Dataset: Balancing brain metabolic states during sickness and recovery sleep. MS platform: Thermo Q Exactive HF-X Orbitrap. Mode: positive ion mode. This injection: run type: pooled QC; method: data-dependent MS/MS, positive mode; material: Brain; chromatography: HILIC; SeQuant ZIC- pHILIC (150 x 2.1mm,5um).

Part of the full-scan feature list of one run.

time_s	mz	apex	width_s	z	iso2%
561	431.118	4.6e6	7	-	-
561	83.060	3.0e6	11	-	-
561	198.052	2.5e6	7	-	-
561	138.058	2.4e6	10	-	-
561	162.058	1.8e6	8	-	-
561	175.377	1.5e6	5	-	-
561	282.101	1.1e6	6	-	-
561	193.082	1.0e6	9	-	-
561	272.017	7.8e5	8	-	-
561	159.042	7.2e5	9	-	-
561	338.341	6.4e5	8	-	-
561	231.989	4.3e5	6	-	-
562	110.057	6.9e6	8	-	-
562	238.045	3.0e6	10	-	-
562	88.046	7.6e5	5	-	-
562	111.055	7.5e5	7	-	-
562	285.105	7.3e5	7	-	-
562	544.457	6.1e5	10	-	-
562	254.019	5.5e5	10	-	-
562	488.394	4.9e5	47	-	-
562	240.142	3.5e5	4	-	-
562	214.011	3.0e6	9	-	-
562	176.062	1.8e6	11	-	-
562	158.041	1.3e6	5	-	-
562	176.046	1.2e6	8	-	-
562	175.071	1.1e6	6	-	-
562	407.015	9.0e5	7	-	-
562	487.038	8.9e5	6	-	-
562	320.036	8.4e5	8	-	-
562	228.111	7.6e5	8	-	-
562	314.103	6.0e5	7	-	-
562	88.038	5.8e5	5	-	-
562	355.284	5.7e5	13	-	-
562	139.988	5.2e5	10	-	-
562	263.054	4.3e5	29	-	-
562	90.043	4.2e5	5	-	-
562	310.008	3.7e5	7	-	-
563	251.087	3.9e6	7	-	-
563	405.020	2.3e6	7	-	-
563	365.012	1.5e6	8	-	-
563	176.069	1.3e6	9	-	-
563	79.043	9.2e5	8	-	-
563	275.052	9.1e5	9	-	-
563	498.049	7.7e5	4	-	-
563	99.007	7.2e5	6	-	-
563	194.117	6.9e5	96	-	-
563	232.986	6.7e5	10	-	-
563	265.177	6.4e5	52	-	-
563	367.007	5.5e5	9	-	-
563	228.027	5.0e5	7	-	-
563	109.076	4.1e5	5	-	-
563	126.022	3.9e5	12	-	-
563	159.065	3.6e5	45	-	-
564	84.044	6.1e6	9	-	-
564	139.055	6.1e6	9	-	-
564	176.037	5.8e6	4	-	-
564	134.032	4.2e6	8	-	-
564	323.001	1.9e6	9	-	-
564	373.085	1.4e6	8	-	-
564	135.042	1.3e6	9	-	-
564	230.991	1.3e6	12	-	-
564	106.052	5.9e5	6	-	-
564	92.046	4.5e5	10	-	-
565	156.077	7.7e6	6	-	-
565	134.049	1.4e6	8	-	-
565	181.108	9.7e5	6	-	-
565	168.044	9.1e5	8	-	-
565	324.997	7.9e5	9	-	-
565	559.094	5.9e5	5	-	-
565	204.086	5.1e5	6	-	-
565	210.087	1.7e6	8	-	-
565	134.048	1.7e6	11	-	-
565	252.107	8.7e5	6	-	-
565	150.076	6.5e5	9	-	-
565	327.252	5.3e5	46	-	-
565	306.075	4.2e5	12	-	-
565	131.118	3.7e5	69	-	-
566	86.060	4.0e6	24	-	-
566	176.035	1.5e6	6	-	-
567	165.088	7.7e6	7	-	-
567	98.984	6.2e6	5	-	-
567	325.106	6.4e5	9	-	-
567	271.103	5.7e5	16	-	-
567	340.027	4.5e5	10	-	-
567	184.088	3.7e5	6	-	-
568	176.103	4.3e6	2	-	-
568	361.977	5.8e5	5	-	-
568	476.160	4.7e5	5	-	-
568	184.083	4.7e5	3	-	-
569	306.058	4.0e6	6	1	-
569	384.114	2.7e6	7	-	-
569	252.072	4.2e5	7	-	-
569	384.035	4.2e5	4	-	-
569	220.182	4.0e5	10	-	-
569	160.133	3.8e5	18	-	-
569	212.122	3.6e5	10	-	-
569	113.107	2.8e6	26	-	-
569	195.003	2.1e6	8	-	-
569	250.998	1.2e6	9	-	-
569	278.063	1.0e6	8	-	-
569	248.053	5.7e5	7	-	-
569	367.016	3.5e5	5	-	-
570	249.063	1.2e6	13	-	-
570	302.063	8.1e5	7	-	-
570	458.080	7.6e5	6	-	-
570	176.961	7.1e5	11	-	-
570	335.063	7.0e5	8	-	-
570	353.020	4.0e5	5	-	-
571	345.034	1.6e6	7	-	-
571	190.047	1.5e6	7	-	-
571	164.092	9.4e5	8	-	-
571	284.052	7.9e5	7	-	-
571	212.088	5.8e5	6	-	-
571	482.197	5.5e5	7	-	-
571	405.001	3.6e5	7	-	-
572	118.086	6.8e6	7	-	-
572	194.084	5.7e6	42	-	-
572	140.011	2.8e6	7	-	-
572	231.097	2.1e6	9	1	-
572	97.028	2.1e6	4	1	-
572	519.038	4.4e5	6	-	-
572	348.984	4.1e5	6	-	-
573	114.066	6.0e6	8	-	-
573	497.056	1.5e6	6	1	-
573	210.134	8.6e5	188	-	-
573	212.069	5.9e5	11	-	-
573	70.065	4.3e5	8	-	-
574	113.071	1.5e6	8	-	-
574	212.098	1.4e6	3	-	-
574	212.103	4.6e5	11	-	-
574	263.087	4.5e5	7	-	-
574	511.096	4.4e5	9	-	-
574	122.081	2.8e6	17	-	-
574	342.069	1.0e6	8	-	-
574	106.086	7.7e5	18	-	-
574	114.055	5.1e5	17	-	-
574	264.039	4.5e5	8	-	-
575	245.061	4.5e6	8	2	-
575	97.028	3.1e6	7	1	-
575	347.025	1.7e6	8	-	-
575	205.082	1.5e6	8	-	-
575	649.078	1.3e6	6	1	-
575	378.071	9.2e5	8	-	-
575	671.060	5.0e5	7	-	-
575	96.081	4.0e5	32	-	-
575	360.060	3.7e5	9	-	-
576	360.149	6.0e5	13	-	-
576	501.006	4.2e5	8	-	-
577	84.044	2.7e6	7	-	-
577	336.140	1.9e6	7	1	-
578	124.087	3.6e6	7	-	-
578	239.139	3.1e6	309	-	-
578	218.113	1.1e6	7	-	-
578	166.097	6.8e5	69	-	-
578	207.124	6.3e5	73	-	-
578	212.119	5.9e5	22	-	-
578	345.071	5.9e5	15	-	-
578	358.121	3.6e5	7	-	-
578	582.060	9.9e5	7	-	-
578	213.095	5.0e5	44	-	-
579	156.092	4.7e5	10	-	-
579	241.159	4.5e5	8	-	-
579	186.078	3.8e5	3	-	-
580	194.084	6.1e6	16	-	-
580	134.045	4.1e6	8	-	-
580	128.107	3.8e6	12	-	-
580	121.068	3.6e6	10	-	-
580	113.107	2.8e6	33	1	-
580	190.107	1.5e6	89	-	-
580	102.128	1.4e6	79	-	-
580	234.077	6.7e5	15	-	-
580	452.217	4.8e5	7	-	-
580	111.055	4.7e5	22	-	-
580	193.133	4.5e5	89	-	-
581	223.119	5.4e6	7	1	-
581	124.087	3.2e6	7	-	-
581	122.081	3.2e6	11	1	-
581	224.103	2.1e6	8	1	-
581	112.555	1.3e6	9	-	-
581	242.126	1.0e6	8	1	-
581	188.032	9.4e5	8	-	-
581	260.053	8.3e5	7	-	-
581	176.066	5.4e5	7	-	-
581	179.129	4.1e5	8	-	-
581	121.570	4.0e5	8	-	-
582	185.077	4.1e6	15	1	-
582	171.005	1.9e6	7	-	-
582	191.066	1.6e6	7	-	-
582	212.089	8.1e5	17	-	-
582	95.060	7.1e5	11	-	-
582	157.074	6.5e5	9	-	-
582	255.064	6.1e5	8	-	-
582	270.100	5.4e5	9	-	-
582	263.111	4.3e5	7	-	-
582	215.094	4.3e5	28	-	-
582	219.174	4.0e5	85	-	-
582	93.045	3.9e5	9	-	-
583	241.122	6.1e5	7	-	-
583	848.210	4.2e5	6	-	-
583	262.103	1.2e6	19	-	-
583	630.070	6.3e5	7	1	-
584	608.088	4.9e6	8	1	5
584	277.139	3.7e6	7	1	-
584	132.102	2.8e6	27	-	-
584	204.087	2.8e6	9	-	-
584	138.055	2.7e6	8	1	-
584	144.065	1.0e6	11	-	-
584	405.009	4.9e5	7	-	-
584	819.123	4.6e5	6	1	-
584	96.044	4.6e5	9	-	-
584	126.055	4.5e5	12	-	-
584	771.114	3.5e5	6	-	-
585	158.154	3.2e6	6	-	-
585	186.076	1.7e6	7	-	-
585	234.025	7.0e5	7	-	-
585	625.115	6.6e5	7	-	-
586	114.066	6.1e6	13	-	-
586	176.971	2.8e6	29	-	-
586	423.078	2.6e6	6	1	-
586	290.020	1.3e6	8	-	-
586	213.040	3.7e5	7	-	-
587	118.086	7.2e6	9	-	-
587	136.062	4.7e6	25	-	-
587	124.087	3.4e6	6	-	-
587	249.045	1.5e6	9	-	-
587	423.130	9.0e5	7	-	-
587	148.072	5.9e5	8	-	-
587	239.031	4.7e5	7	-	-
587	639.072	1.7e6	6	1	-
587	324.059	1.3e6	8	-	-
587	215.102	1.2e6	8	-	-
587	615.154	8.4e5	8	1	-
587	282.118	7.8e5	9	-	-
587	212.070	7.2e5	17	-	-
587	198.076	3.9e5	8	-	-
588	384.149	1.2e6	8	1	-
588	112.050	1.1e6	8	-	-
588	506.013	7.6e5	7	-	-
588	241.049	7.4e5	8	-	-
589	450.018	1.5e6	8	1	-
589	560.090	1.1e6	6	1	-
589	235.092	9.7e5	10	-	-
589	604.000	3.4e5	7	-	-
590	136.062	6.6e6	12	1	-
590	125.071	2.0e6	55	-	-
590	855.065	2.0e6	5	1	-
590	107.007	5.5e5	8	-	-
590	247.094	5.3e5	8	-	-
590	107.009	4.3e5	8	-	-
591	148.060	2.9e6	22	-	-
591	776.083	2.0e6	4	1	-
591	353.062	1.2e6	5	-	-
591	697.101	1.1e6	5	1	-
591	175.083	1.1e6	8	-	-
591	639.124	5.4e5	12	-	-
591	116.063	3.8e5	52	-	-
592	569.055	4.5e6	7	1	4
592	135.101	4.3e6	5	-	-
592	250.093	1.3e6	8	1	-
592	371.036	6.5e5	7	-	-
592	212.102	6.4e5	9	-	-
592	917.101	3.7e5	3	-	-
593	118.086	6.5e6	3	-	-
593	298.096	7.8e5	9	-	-
593	212.090	7.5e5	4	-	-
593	490.073	6.6e6	7	1	3
593	114.066	6.0e6	16	-	-
593	118.079	1.8e6	29	-	-
593	220.004	1.0e6	7	-	-
593	710.074	9.8e5	6	-	-
593	212.101	6.9e5	36	-	-
593	164.085	4.9e5	32	-	-
593	271.105	3.7e5	10	-	-
594	353.114	1.2e6	6	-	-
594	631.092	1.1e6	5	1	-
594	343.012	7.7e5	5	-	-
594	214.099	7.5e5	40	-	-
594	278.124	5.3e5	9	-	-
594	466.020	5.1e5	6	-	-
594	851.092	3.5e5	4	-	-
595	118.086	7.1e6	20	-	-
595	194.085	5.2e6	15	-	-
595	305.027	7.1e5	9	-	-
595	180.087	3.8e5	9	-	-
596	424.064	3.9e6	7	1	-
596	128.107	3.8e6	122	-	-
596	122.081	3.3e6	60	-	-
596	247.129	1.4e6	8	1	-
596	565.083	1.1e6	5	-	-
596	422.978	7.3e5	5	-	-
596	142.012	6.0e5	8	-	-
597	124.087	3.1e6	18	-	-
597	589.029	7.9e5	5	-	-
597	687.005	4.1e5	4	-	-
597	448.009	3.5e5	4	-	-
597	299.970	3.4e5	5	-	-
598	143.030	1.9e6	9	-	-
598	545.986	1.7e6	5	1	-
598	164.008	1.4e6	10	-	-
598	221.077	4.0e5	15	-	-
598	459.009	4.0e5	9	-	-
598	152.128	4.9e6	76	-	-
598	135.101	4.9e6	91	-	-
598	176.055	2.2e6	28	-	-
598	317.990	1.2e6	15	-	-
598	379.936	5.9e5	17	-	-
599	502.944	2.6e6	6	-	-
599	142.029	7.1e5	12	1	91
599	142.030	4.3e5	9	-	-
601	459.902	5.3e6	10	1	3
601	465.078	5.0e5	8	-	-
601	443.942	5.0e5	10	-	-
601	248.088	4.0e5	10	-	-
602	196.961	7.8e6	8	-	-
602	116.011	1.6e6	8	-	-
602	335.073	1.3e6	7	1	-
603	140.011	4.5e6	8	-	-
604	324.059	5.4e6	8	1	-
604	112.050	2.5e6	9	-	-
604	97.028	1.5e6	9	-	-
604	181.071	4.6e5	9	-	-
604	120.966	3.7e5	12	-	-
605	416.860	7.2e6	10	-	-
605	338.076	2.8e6	8	1	-
605	81.033	1.4e6	8	-	-
605	514.837	4.9e5	9	-	-
605	127.039	4.8e5	10	-	-
605	636.759	4.6e5	9	-	-
605	433.887	4.3e5	10	-	-
605	400.969	3.8e5	7	-	-
605	336.894	1.8e6	13	-	-
605	400.900	1.2e6	9	-	-
605	274.948	8.1e5	12	-	-
605	439.912	3.8e5	13	-	-
606	203.052	2.9e6	9	1	-
606	137.014	1.3e6	9	1	-
606	244.079	6.2e5	9	-	-
606	212.089	6.1e5	18	-	-
606	141.021	5.1e5	9	-	-
606	383.116	4.8e5	9	-	-
606	494.847	4.7e5	8	-	-
606	392.881	4.0e5	8	-	-
606	360.962	3.8e5	6	-	-
606	414.883	3.8e5	11	-	-
607	193.998	2.3e6	13	-	-
607	438.842	6.3e5	11	-	-
607	316.904	5.1e5	24	-	-
607	654.770	3.7e5	8	-	-
608	437.133	9.2e5	9	1	-
608	212.121	4.3e5	12	-	-
609	233.149	3.8e6	3	-	-
609	216.086	1.0e6	8	-	-
610	130.050	7.2e6	47	-	-
610	285.121	9.5e5	14	1	-
610	402.056	4.6e5	8	-	-
611	278.063	7.8e5	9	-	-
611	88.076	7.5e6	5	-	-
611	109.028	2.1e6	14	1	-
611	256.927	9.9e5	18	-	-
611	283.019	8.1e5	8	-	-
611	245.992	4.1e5	16	-	-
612	562.154	9.5e5	9	1	-
612	164.085	3.7e5	29	-	-
612	310.971	3.6e5	16	-	-
612	319.982	3.6e5	16	-	-
613	144.102	2.3e6	8	1	-
613	212.090	5.9e5	21	-	-
614	114.066	5.6e6	11	-	-
614	148.060	2.2e6	32	-	-
614	234.153	1.5e6	8	-	-
614	88.112	1.1e6	112	-	-
614	212.090	6.2e5	11	-	-
614	116.107	4.6e5	21	-	-
614	255.003	3.8e5	18	-	-
614	588.086	3.5e5	7	-	-
615	324.059	5.6e6	8	1	-
615	147.076	4.2e6	10	-	-
615	124.087	3.0e6	7	-	-
615	132.102	2.6e6	5	-	-
615	484.116	4.8e5	7	-	-
615	219.134	4.4e5	7	-	-
616	118.086	6.5e6	3	-	-
616	194.084	4.9e6	12	-	-
616	112.050	3.4e6	8	1	-
616	346.041	8.3e5	9	-	-
616	623.031	3.9e5	7	-	-
617	223.075	4.4e6	10	1	4
617	268.102	1.1e6	10	-	-
617	212.071	3.9e5	17	-	-
619	191.066	9.4e5	10	-	-
621	177.054	1.9e6	962	-	-
621	176.962	1.5e6	21	-	-
621	219.005	1.2e6	7	-	-
622	243.026	1.5e6	10	1	-
622	261.037	7.8e5	9	-	-
622	237.016	6.5e5	8	-	-
622	273.037	4.0e5	11	-	-
624	303.047	1.4e6	8	1	-
625	156.077	6.9e6	20	-	-
626	147.076	3.3e6	5	-	-
